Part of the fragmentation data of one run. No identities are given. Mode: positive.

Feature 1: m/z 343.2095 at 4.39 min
98.0590 21
99.0455 19
101.0874 22
112.9981 19
121.0610 22
121.0980 26
125.0726 19
125.0904 22
137.0921 23
139.1024 23
145.1011 24
153.0884 19
163.0435 23
163.0766 23
163.1144 19
187.1393 21
191.1088 19
209.1112 23
215.1254 22
230.1259 28
245.1545 24
250.1532 26
267.1544 20
273.1445 19
283.1931 19
287.1598 23
307.1931 33
309.2048 31
311.1350 25
325.1595 33
325.1995 27
326.0239 21
327.2156 22
341.2129 22
341.2460 20
343.2117 100

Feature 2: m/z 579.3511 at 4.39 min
93.0736 12
115.0758 14
120.0920 14
146.0550 14
151.0745 12
155.1056 13
172.1288 14
177.0573 13
179.1036 13
189.1087 14
193.1199 14
195.1009 12
195.9753 13
227.1252 12
233.1568 12
250.1549 14
253.1005 12
271.1652 18
271.2159 12
293.1595 12
305.1120 12
311.1736 14
323.1858 12
336.1736 12
363.2094 20
366.1523 12
375.2124 13
381.2193 19
389.2320 13
429.1870 13
437.2518 18
541.2999 24
563.3345 20
576.3201 14
577.3388 78
579.3474 100

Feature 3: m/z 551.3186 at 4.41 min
93.0717 26
124.0834 26
125.0057 31
159.1093 28
171.0435 28
179.1142 26
184.0728 55
189.0904 34
193.1185 28
194.0951 26
213.0739 37
219.0719 32
227.1357 32
237.1450 34
271.1371 27
273.1773 29
279.0942 26
287.2238 28
291.1862 26
295.1962 28
306.1911 26
307.1571 30
326.1244 27
357.1464 40
359.1493 60
360.1503 30
376.2042 28
388.2383 28
423.2827 27
433.2187 28
436.1958 30
436.2249 27
527.0020 33
549.2960 100
549.3682 59
551.3194 63

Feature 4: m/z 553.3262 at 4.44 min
107.0867 28
121.1003 21
162.1052 21
163.0371 22
171.0985 19
184.0704 65
191.1051 25
225.0788 19
233.1540 20
235.1378 20
237.1116 20
241.1458 23
257.1788 24
265.0595 21
265.1384 23
271.1900 22
280.2270 23
321.0737 21
323.1620 25
333.1428 26
335.1786 25
335.2179 23
337.1898 20
349.1965 22
350.2034 21
381.1030 24
382.2741 21
389.2363 20
502.3263 21
503.3238 30
534.3338 23
550.3442 46
551.1749 25
551.3176 100
551.3586 33
553.3260 65

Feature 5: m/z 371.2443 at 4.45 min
95.0497 32
99.0517 31
109.1014 55
115.0739 29
133.1066 33
135.1176 31
143.1115 23
149.0257 27
169.0905 24
175.1417 25
176.1166 36
182.0880 22
184.0712 24
189.1146 25
200.1363 27
207.0618 30
211.1376 32
212.1221 25
212.1975 24
229.1429 36
230.1445 25
231.0820 24
231.1698 22
265.1409 22
277.1322 26
289.2193 23
301.1737 22
329.0882 25
333.1614 25
333.2014 25
337.2548 27
353.1280 30
353.1579 26
353.2313 35
369.2157 39
371.2430 100

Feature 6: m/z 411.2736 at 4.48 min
84.0492 65
85.0692 62
107.0843 46
129.0754 46
133.1020 51
147.1170 52
148.1252 48
163.0424 49
163.0704 56
163.1089 48
165.0574 56
176.0759 68
181.0870 49
183.1084 48
209.1165 73
220.7973 51
225.1051 46
227.1671 48
239.1681 57
240.1595 46
246.1133 48
252.9965 51
258.2053 46
259.1630 54
263.1536 52
265.2155 59
281.1381 49
293.2168 60
305.2274 92
317.1750 57
377.2192 48
377.2489 49
378.2320 60
379.2489 57
393.2607 49
409.2243 100

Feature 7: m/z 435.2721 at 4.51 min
101.0662 3
111.0864 3
119.0817 3
139.0439 4
145.1037 8
151.0726 3
151.1506 5
163.0652 4
173.0963 3
183.1724 4
189.1528 4
190.1456 3
192.1030 4
199.1498 3
209.0816 4
213.1192 4
229.0821 4
233.1176 4
245.1352 7
247.1545 4
252.1165 3
263.0080 3
277.1699 6
293.1884 3
297.1634 3
305.1437 4
307.1822 3
331.1939 4
335.1850 3
360.6974 4
378.1814 3
401.2658 7
417.2579 4
433.2187 12
433.2611 16
435.2723 100

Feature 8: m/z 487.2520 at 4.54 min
99.0455 15
109.0639 13
125.0629 16
127.0381 15
149.0937 13
155.1083 15
161.0969 20
171.0725 15
171.1027 21
179.1042 14
181.0869 13
181.1270 13
189.1126 21
193.0924 13
198.1253 14
211.0964 14
213.1150 14
227.1267 100
228.1289 31
245.1354 55
246.1412 15
248.1041 14
297.2018 14
299.1497 37
313.1761 20
331.1576 13
381.2237 14
395.2670 14
433.2736 14
434.2796 15
451.2464 18
451.3010 13
455.2542 17
469.2445 92
470.2416 36
471.2760 14

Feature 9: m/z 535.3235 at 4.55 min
135.0805 13
137.0620 15
157.1038 13
162.0672 14
165.0947 21
167.0693 16
179.1385 14
189.1117 13
191.1106 13
193.1229 13
211.0935 17
213.1150 40
233.1085 15
248.1386 13
262.1206 15
267.1575 23
289.1412 13
295.1523 19
304.2121 13
307.1822 14
309.1877 13
320.1503 14
337.2118 13
342.2515 14
363.1789 24
371.2041 14
375.2224 13
393.2352 23
419.2433 19
440.2864 13
451.2726 13
459.2358 13
483.3275 13
515.2935 18
533.3044 71
535.3262 100

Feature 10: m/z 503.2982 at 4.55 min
83.0516 23
97.0285 23
125.0928 27
143.1146 30
149.0986 34
153.0819 24
163.1465 25
165.1264 25
166.0926 23
169.0805 23
172.1369 23
179.0505 23
179.1092 30
208.1066 26
227.1300 54
229.1514 24
233.0477 30
233.0763 58
237.2037 23
245.1380 47
261.1040 40
262.1129 25
273.2239 26
293.1440 30
299.1483 36
307.1856 32
319.2743 31
325.0291 26
327.1148 24
351.2180 30
397.1936 28
441.2731 24
449.2970 26
469.2411 100
483.3406 25
501.2918 42

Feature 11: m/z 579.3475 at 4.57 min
145.0678 20
145.1014 24
171.1065 20
180.1182 20
189.1199 18
200.1517 18
207.1053 30
209.1584 19
215.1464 19
238.1249 21
249.1562 17
252.1705 20
265.1409 18
267.1194 19
267.1536 21
275.1400 22
285.6943 21
315.1496 19
318.1866 19
336.2035 17
337.1938 17
353.1921 17
354.0904 17
385.3138 20
395.1605 17
422.6900 17
437.2529 22
448.2326 19
463.2661 22
519.2996 21
523.2812 18
560.3327 19
576.3053 25
576.3474 20
577.3434 56
579.3530 100

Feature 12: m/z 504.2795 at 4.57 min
85.0637 33
109.0640 35
123.0477 35
143.1028 44
147.1162 32
151.1140 36
197.0900 33
221.1081 33
228.1349 33
231.1910 38
233.0844 56
241.1554 33
241.1925 43
242.1987 39
245.1395 39
260.1674 36
267.1605 33
279.1599 36
284.1447 51
297.1369 36
317.1431 46
329.1713 38
331.1905 35
333.2142 36
343.1624 33
373.2677 41
442.2614 33
445.1222 36
465.3163 33
467.2462 34
469.2303 100
469.2576 41
485.2931 34
487.2656 42
489.2389 35
501.2831 37

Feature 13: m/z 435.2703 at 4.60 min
95.0507 8
99.0803 8
143.1051 8
172.1088 7
174.1231 9
182.1604 11
189.1081 8
190.1236 9
207.0937 7
207.1367 11
209.1209 9
223.1559 8
225.1155 7
227.1289 41
228.0885 7
228.1326 10
229.1410 20
245.1396 15
312.1937 7
313.1057 8
314.1849 9
319.1960 10
327.1616 7
345.1905 8
383.2444 8
389.2168 9
399.2386 27
400.2438 8
401.2455 11
406.7440 8
416.2463 9
417.2484 8
419.2505 8
421.2783 7
433.2481 22
435.2711 100

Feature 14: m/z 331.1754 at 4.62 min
81.0671 21
93.0645 28
109.0554 23
109.1002 29
113.0606 100
123.1160 30
127.0155 25
131.0648 33
135.0850 24
161.1329 20
167.1103 21
169.0855 25
169.1295 20
191.1848 26
193.1199 28
207.0992 30
209.1447 25
227.0668 26
233.2238 23
237.1053 22
247.2044 23
253.0657 23
265.2201 29
277.1615 20
279.2271 24
281.1276 27
285.1319 23
293.1756 34
295.1414 23
295.2099 44
297.2033 35
311.1913 22
311.2229 23
313.1954 27
329.1310 20
329.2249 21

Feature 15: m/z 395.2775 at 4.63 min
77.0427 38
93.0718 40
99.0456 41
107.0835 44
108.0905 36
109.0887 40
109.1033 36
113.0600 43
127.0761 42
132.0905 37
141.0943 37
165.0623 40
171.1166 36
197.1356 67
199.1515 41
207.1336 42
209.1175 44
223.0992 38
237.1501 37
238.1021 40
240.1478 44
272.1089 49
277.2213 42
285.2329 40
292.1592 53
295.1604 36
295.7169 52
301.2113 38
359.2606 59
360.2131 43
363.7102 40
377.2749 100
378.2758 76
380.2209 47
393.2258 43
393.2619 73

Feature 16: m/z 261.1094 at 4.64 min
93.0699 10
149.1009 11
161.0774 15
163.1082 8
184.0790 10
184.1871 10
192.0725 11
201.0935 8
203.0979 9
218.1240 12
225.0906 11
225.1952 7
227.1329 12
228.2086 10
245.1328 14
252.1384 18
252.9771 12
259.2010 12
261.1102 100

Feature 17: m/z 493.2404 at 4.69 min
83.0533 17
93.0736 21
97.0931 17
99.0376 17
105.0701 18
109.0658 16
111.0862 17
125.0993 16
128.1108 17
135.0849 21
149.1356 18
177.0546 19
181.1160 20
213.0217 21
219.1044 17
226.1224 19
229.1481 19
230.2406 18
231.1348 17
248.1445 18
249.1087 70
249.1518 17
265.1367 30
279.1176 18
279.1575 17
287.1327 20
326.1676 18
332.2343 17
372.2594 17
393.2339 18
415.2214 19
458.3009 21
477.3105 17
491.2629 25
491.3128 28
493.2422 100

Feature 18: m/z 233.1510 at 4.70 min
96.0812 16
125.0969 13
133.0992 10
175.1069 11
175.1438 10
179.1061 8
186.1134 11
188.1375 8
206.1485 9
217.0397 9
233.1520 100

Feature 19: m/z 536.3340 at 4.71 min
107.0885 23
143.1048 20
163.1094 22
164.0784 24
166.0614 20
171.0981 30
177.1127 22
181.1293 23
184.0735 83
185.0744 39
207.0994 43
216.1341 21
223.1821 22
244.1313 29
246.1437 21
250.1151 21
251.1650 22
263.0752 22
277.1744 21
285.1214 21
321.1658 31
333.1828 21
335.1740 36
391.2182 21
393.1704 23
405.2503 21
409.1604 25
419.2402 33
433.2489 28
477.2820 32
518.3234 100
519.3243 64
520.3282 33
533.3081 37
534.3090 52
536.3271 76

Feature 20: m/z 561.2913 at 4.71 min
127.1029 24
129.0931 24
143.1082 24
148.1077 27
163.1436 25
167.1049 26
179.1540 23
189.1119 26
191.1066 27
210.1335 26
214.1449 25
217.1225 25
227.1278 100
235.0854 24
243.1845 25
269.1867 28
299.1440 26
335.2209 56
361.2072 59
365.2211 38
373.1862 39
374.1923 30
387.2560 37
397.2116 34
415.2289 35
417.2383 24
442.2766 25
487.3527 28
489.3496 24
505.3045 32
509.3822 28
543.2756 39
543.3808 29
545.2845 30
559.2737 28
559.3297 31

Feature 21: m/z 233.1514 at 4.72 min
101.0595 11
109.0949 8
129.1227 13
159.1194 9
175.0254 8
175.1098 8
187.0631 9
194.0565 10
194.0842 7
197.1284 4
197.1508 12
197.1900 12
199.1271 8
201.0822 10
204.7615 5
206.1431 8
206.1688 5
217.1104 10
233.1513 100

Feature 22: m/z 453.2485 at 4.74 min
97.0637 16
107.0887 14
113.0553 14
119.0859 16
125.0993 17
127.1098 14
141.0564 14
141.0871 16
161.1279 20
179.1090 15
181.1215 16
185.0909 15
189.1169 19
213.0247 19
221.0810 16
227.1268 26
245.1172 15
245.1408 15
249.1526 15
257.1530 18
267.1580 16
267.7540 22
291.1920 16
301.0799 15
304.1979 15
307.1843 16
308.1599 15
320.1713 15
323.1966 17
332.1801 18
352.2026 16
419.2570 15
433.2673 20
437.2641 16
451.2610 84
453.2481 100

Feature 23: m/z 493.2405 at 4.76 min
93.0796 12
97.0639 9
99.0397 9
120.0834 10
129.0934 11
163.1109 9
166.0977 10
167.1060 18
169.0848 10
173.0832 9
177.0920 11
177.1636 10
179.0975 10
199.1049 11
205.1181 12
230.1957 10
245.1269 10
261.1595 12
263.0888 11
269.1356 10
279.1147 11
294.1713 9
294.1986 10
307.1879 9
374.3185 9
399.2562 11
405.1872 10
419.2412 10
447.2757 10
459.3073 10
474.2824 9
475.2569 16
477.3305 13
491.2657 13
491.2943 10
493.2411 100

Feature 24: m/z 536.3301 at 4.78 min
104.1049 19
137.0966 18
139.0670 18
143.1123 17
161.0947 17
163.1153 18
165.0892 22
173.1386 25
183.1021 19
184.0733 98
191.1085 21
197.1225 17
231.1024 20
239.1793 18
250.1459 17
292.1481 25
293.1731 21
317.1725 17
351.2282 17
375.2157 17
388.3047 17
393.2325 18
394.2135 20
499.3140 21
501.3364 20
516.2540 17
517.3146 22
518.2615 17
518.3214 76
519.3252 39
520.3411 26
533.3013 32
533.3073 27
534.2751 21
534.3143 100
536.3224 41

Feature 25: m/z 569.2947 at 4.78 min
138.0613 15
143.0976 12
155.1079 20
167.0702 16
173.1150 13
189.0975 19
193.1224 18
209.1502 23
227.1297 14
235.1220 15
239.0438 13
241.2040 11
265.0771 12
277.1577 12
281.0870 11
295.1823 12
359.2140 11
369.1761 11
377.2282 12
381.1954 13
395.2659 12
401.2130 11
409.1985 22
409.2097 16
409.2580 15
411.2375 12
424.2762 12
437.1984 14
513.3080 16
551.3231 34
566.3259 13
566.3738 19
567.3116 31
567.3594 20
567.4548 13
569.2986 100

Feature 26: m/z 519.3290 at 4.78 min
101.0693 10
109.0594 14
133.0739 13
141.0585 10
178.0947 12
184.0705 10
189.1111 17
193.1334 12
210.0526 10
211.1450 11
213.1406 12
221.1073 13
233.0805 12
239.1301 11
247.1601 12
253.1318 11
263.1591 11
273.2067 10
285.1636 12
291.1893 13
293.1729 16
308.1909 10
309.1705 10
331.1676 11
335.1782 17
349.3050 11
373.2548 12
395.2026 10
498.4955 12
499.3036 13
501.3156 23
503.3361 16
516.2882 12
517.2809 22
517.3103 25
519.3254 100

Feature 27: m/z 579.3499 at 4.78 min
113.0975 15
116.0798 16
146.0740 18
163.1141 19
165.0858 15
169.0956 15
184.0723 21
205.0805 15
213.1115 15
235.1067 16
251.1554 16
264.1065 20
273.1145 16
293.1784 15
294.1534 16
359.2568 19
363.2123 28
373.2230 20
383.1537 19
385.2213 15
406.2249 17
417.2443 24
419.2371 18
447.2576 15
463.2531 25
524.3351 16
525.0604 16
529.2396 15
541.3295 18
543.3077 19
545.3096 17
547.3148 29
561.3506 23
576.3096 16
577.3308 54
579.3463 100

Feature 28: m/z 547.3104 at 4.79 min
123.0428 37
129.0590 47
143.0689 40
143.1071 44
176.0699 37
182.0872 56
193.1388 35
199.1322 49
202.0939 36
217.1458 51
227.1249 74
245.1376 60
261.1077 38
307.1935 36
309.2006 52
339.1846 37
341.2037 53
346.1112 35
359.2074 61
363.2119 53
369.2325 38
373.2178 55
373.2285 39
385.2535 37
387.1991 57
387.2318 74
388.2417 36
401.2191 62
415.2222 51
511.2950 84
527.3125 40
529.2990 57
530.3017 67
545.2650 40
545.3423 35
547.3118 100

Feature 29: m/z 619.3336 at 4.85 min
85.0636 34
95.1273 36
136.1217 32
149.0913 39
175.1100 45
189.0898 37
189.1172 58
209.1148 32
227.1331 100
228.1337 55
229.1149 32
245.0645 44
245.1316 36
247.0419 35
255.0372 33
257.1917 32
320.1986 35
324.1035 40
325.1907 35
336.2215 48
377.1933 60
413.2174 61
417.3147 35
420.2775 39
432.2471 44
447.7812 33
463.2048 40
485.2954 35
555.3300 44
581.3981 47
582.2819 33
583.3182 49
585.3423 40
599.3251 45
601.3315 45
617.3584 81

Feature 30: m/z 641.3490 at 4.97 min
111.0827 32
119.0837 36
123.0784 28
137.0619 29
143.1057 29
153.0909 34
167.0871 30
171.0932 27
177.1316 29
184.0817 30
194.0204 27
209.1188 30
223.1548 28
239.0874 32
240.1725 28
245.1387 32
246.1441 32
261.1057 29
279.1610 28
279.2278 29
283.1111 31
295.1589 30
339.1598 30
342.2070 30
351.1728 28
355.1398 28
415.2348 47
433.2896 30
469.2748 30
585.2452 30
621.3964 28
638.3593 30
638.3969 40
639.3322 100
639.3718 35
641.3519 98

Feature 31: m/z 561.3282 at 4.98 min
111.0804 23
125.0950 23
127.0765 25
143.1023 20
157.0869 32
175.0968 50
194.0645 19
213.1118 56
227.1276 74
241.1537 24
245.1397 71
291.1946 21
355.2107 44
367.2448 22
369.2274 40
370.2247 33
373.2222 100
374.2271 33
383.1882 20
383.1974 19
385.2159 20
387.2413 37
388.2403 27
401.2167 74
401.2574 23
402.2145 24
403.2272 26
415.2321 20
447.2618 22
525.3029 63
527.2910 20
541.3375 23
543.3165 89
544.3137 80
545.3177 24
559.3190 60

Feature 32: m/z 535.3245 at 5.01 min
104.1056 41
161.0951 26
176.0863 33
184.0758 53
189.1210 25
193.1256 25
204.1494 24
207.1366 22
211.1282 23
221.1463 28
225.1505 24
227.1270 22
234.0702 25
249.1472 22
255.1802 28
263.1578 23
263.1953 22
269.1554 25
273.1810 22
277.1717 22
281.1345 22
311.1740 28
317.1215 25
376.1816 25
377.2005 30
377.2291 24
435.2342 23
435.2695 33
437.2868 29
475.2638 23
501.3055 25
503.2970 24
515.3507 26
517.2800 30
533.3087 60
535.3254 100

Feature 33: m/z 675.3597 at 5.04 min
95.0477 54
97.1031 34
171.1012 44
189.1264 29
209.1162 29
209.1537 30
213.1151 28
217.1225 34
227.1277 100
257.1502 28
261.1930 31
267.1611 31
273.1812 29
341.2466 29
351.2161 27
361.1969 29
362.1930 29
369.2253 32
378.7161 37
397.2295 35
415.2326 28
439.1020 32
441.2189 28
443.2249 31
445.3082 28
469.2604 40
470.2490 31
486.3051 27
487.2474 34
539.3128 30
639.3779 59
655.3381 47
655.3895 32
657.3531 50
673.3013 48
673.3953 52

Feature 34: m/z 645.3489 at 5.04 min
109.0618 22
119.0491 14
121.0982 13
151.1042 22
167.0848 18
197.0868 15
209.1181 16
213.1127 14
215.1285 30
225.0222 17
227.1276 100
245.1384 27
253.1509 22
261.0401 16
271.1595 21
273.1200 13
399.1130 15
401.2189 22
415.2312 46
423.2393 16
431.2365 13
435.2449 14
438.2122 18
441.2463 60
442.2561 22
455.1340 20
459.2580 19
472.2663 14
593.3302 13
595.3633 13
609.3289 21
609.3602 16
611.3453 39
643.2473 36
643.3637 15
645.3530 24

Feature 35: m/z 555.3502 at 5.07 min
95.0816 29
111.1220 31
119.0881 27
139.0744 29
151.1140 28
183.0996 35
189.1116 34
193.1228 50
203.0895 29
221.1493 42
225.1505 36
227.1272 62
245.1422 32
267.1614 30
279.1978 34
293.2103 37
310.1946 34
318.1862 30
337.2556 29
355.2001 31
367.2472 40
371.2109 29
399.2412 29
417.1680 29
503.3336 28
519.3259 34
521.3464 59
535.3240 29
537.2971 29
548.2659 29
552.2881 28
552.3220 43
552.3519 30
553.2654 42
553.3079 76
555.3551 100

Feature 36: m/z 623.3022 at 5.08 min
93.0718 4
127.0806 4
151.0771 4
167.1108 6
167.1412 4
175.1072 4
201.0992 4
209.0796 14
211.0995 4
216.1374 4
225.0488 4
225.0805 4
227.1315 4
255.1324 4
267.1255 4
291.1899 4
303.1915 4
307.1948 7
308.2264 4
316.2141 5
345.2013 4
358.1825 4
421.2220 4
435.1977 10
436.1992 5
437.2131 22
438.1981 4
438.2252 4
561.3716 5
603.3810 4
605.3999 4
607.2928 4
620.3720 5
620.4146 7
621.3829 10
623.3034 100

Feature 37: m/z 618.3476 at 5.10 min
125.0967 22
167.0745 24
187.0924 23
188.0643 17
189.1112 20
225.1118 21
227.1265 89
241.1181 20
335.2145 24
349.2019 23
369.1772 18
369.2232 23
373.1971 21
387.2558 19
395.2078 22
397.2227 32
413.2211 65
414.2183 28
415.2222 26
427.2294 20
427.2987 20
429.2494 17
431.2380 22
455.2304 22
501.2844 33
565.3285 18
583.3129 100
584.3087 50
585.3530 21
599.3188 17
601.3682 21
602.3340 19
603.3348 24
615.3736 22
616.3476 27
618.3502 33

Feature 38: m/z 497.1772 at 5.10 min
127.0785 24
129.0527 26
151.1082 21
156.1145 20
159.0493 20
167.1028 19
173.1345 19
174.0680 19
183.1003 20
193.1562 19
203.1038 18
207.1453 25
210.1398 19
211.1407 27
246.1475 18
251.1972 18
267.0900 17
267.1435 21
277.0713 21
279.1880 19
293.1748 24
295.1940 21
296.2003 18
300.1998 18
311.1988 19
362.6669 21
377.2061 20
381.0800 21
383.2679 17
429.2909 18
458.3445 19
459.3214 21
464.3398 21
495.2281 21
495.3258 20
497.1817 100

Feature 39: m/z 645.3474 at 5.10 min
97.0658 31
161.0952 36
189.1137 80
190.1196 35
196.1011 31
204.0415 32
209.1105 31
213.1129 86
227.1304 90
245.1315 32
265.1440 31
267.1323 35
311.1979 38
319.2302 34
335.2655 31
355.2130 34
357.1472 34
383.2070 55
388.1686 35
398.2184 32
411.2362 36
415.2255 32
439.2296 55
443.2668 37
453.2462 62
457.2429 45
553.2905 31
591.3371 41
609.3224 100
610.3300 45
611.4040 32
626.3292 38
627.3420 38
627.3838 40
631.3757 34
632.3799 31

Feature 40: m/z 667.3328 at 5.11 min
121.0259 23
121.1004 23
127.0785 28
139.0909 25
151.1140 26
171.0647 26
184.0765 42
208.1038 23
234.1130 22
245.1442 28
248.1324 31
267.1267 26
301.1598 23
307.2660 22
325.2035 24
332.1551 22
346.1725 30
351.0875 22
364.1779 31
369.1964 22
395.2038 27
396.6859 27
435.2324 25
446.2410 26
481.3289 25
493.2560 30
536.7998 31
587.4257 23
627.3495 28
647.3998 23
649.3644 41
651.3890 24
664.3350 25
665.3473 46
665.3777 53
667.3356 100

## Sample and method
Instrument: maXis
This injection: method: reverse phase C18, positive ESI, Maxis Impact II; run type: blank
Data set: Lululemon clothes study
Tags: clothes, beauty
